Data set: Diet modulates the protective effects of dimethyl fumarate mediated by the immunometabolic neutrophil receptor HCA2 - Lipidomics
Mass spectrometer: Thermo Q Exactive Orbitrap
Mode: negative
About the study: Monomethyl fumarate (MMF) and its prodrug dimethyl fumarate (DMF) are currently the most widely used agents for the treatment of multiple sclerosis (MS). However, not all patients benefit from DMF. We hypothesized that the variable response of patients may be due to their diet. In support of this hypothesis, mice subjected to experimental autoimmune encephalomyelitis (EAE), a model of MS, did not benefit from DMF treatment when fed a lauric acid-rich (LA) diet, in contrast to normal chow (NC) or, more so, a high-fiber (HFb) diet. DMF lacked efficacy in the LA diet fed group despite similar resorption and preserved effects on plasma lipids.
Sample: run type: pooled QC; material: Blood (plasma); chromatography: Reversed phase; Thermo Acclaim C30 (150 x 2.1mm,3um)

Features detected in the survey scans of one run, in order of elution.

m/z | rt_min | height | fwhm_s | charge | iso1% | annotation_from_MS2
2372.648 | 8.93 | 5.7e5 | 12 | 1 | 95 |
1754.050 | 8.93 | 5.6e5 | 12 | 1 | 96 |
870.586 | 8.93 | 5.2e5 | 15 | 1 | 70 |
986.505 | 8.93 | 4.9e5 | 16 | 1 | 61 |
767.486 | 8.93 | 4.6e5 | 12 | - | - |
1822.033 | 8.93 | 4.5e5 | 12 | 1 | 100 |
1634.134 | 8.98 | 3.1e6 | 13 | 1 | 102 |
698.557 | 8.98 | 2.2e6 | 16 | 1 | 50 | C40H76NO8-
1703.128 | 8.98 | 1.2e6 | 13 | 1 | 57 |
745.567 | 8.98 | 1.1e6 | 13 | - | - |
1040.478 | 8.98 | 7.9e5 | 15 | 1 | 64 |
2415.683 | 8.98 | 5.7e5 | 17 | 1 | 131 |
788.523 | 8.98 | 5.0e5 | 13 | 1 | 54 |
1549.125 | 8.98 | 4.9e5 | 13 | - | - |
843.549 | 8.98 | 4.0e5 | 16 | - | - |
852.576 | 9.04 | 4.7e7 | 16 | 1 | 53 | PC 38:5, C46H82NO8P [M+HCOO]-
792.556 | 9.04 | 4.0e6 | 13 | 1 | 49 |
920.564 | 9.04 | 2.5e6 | 13 | 1 | 57 |
988.552 | 9.04 | 8.0e5 | 10 | - | - |
998.506 | 9.04 | 5.2e5 | 10 | - | - |
866.591 | 9.04 | 4.4e5 | 16 | 1 | 54 |
804.520 | 9.10 | 4.5e6 | 17 | 1 | 54 |
1584.120 | 9.10 | 3.3e6 | 18 | 1 | 102 |
1611.134 | 9.10 | 3.0e6 | 26 | - | - |
2341.669 | 9.10 | 8.6e5 | 20 | - | - |
1652.109 | 9.10 | 7.7e5 | 20 | 1 | 127 |
361.163 | 9.10 | 6.9e5 | 30 | 1 | 22 |
849.612 | 9.10 | 5.8e5 | 14 | - | - |
2409.661 | 9.10 | 4.8e5 | 14 | 1 | 102 |
2435.671 | 9.10 | 4.6e5 | 14 | 1 | 83 |
1498.104 | 9.10 | 4.5e5 | 18 | 1 | 79 |
802.561 | 9.15 | 2.8e8 | 18 | 1 | 49 |
742.539 | 9.15 | 4.1e7 | 14 | 1 | 44 |
1560.120 | 9.15 | 2.6e7 | 18 | 1 | 96 |
2317.672 | 9.15 | 5.1e6 | 10 | 1 | 139 |
1628.107 | 9.15 | 4.6e6 | 21 | 1 | 100 |
798.530 | 9.15 | 3.4e6 | 20 | 1 | 49 |
830.534 | 9.15 | 2.9e6 | 14 | 1 | 46 |
816.576 | 9.15 | 2.4e6 | 18 | 1 | 58 | PC 34:2, C42H80NO8P [M+CH3COO]-
859.534 | 9.15 | 1.6e6 | 14 | 1 | 64 | PI 36:3, C45H81O13P [M-H]-
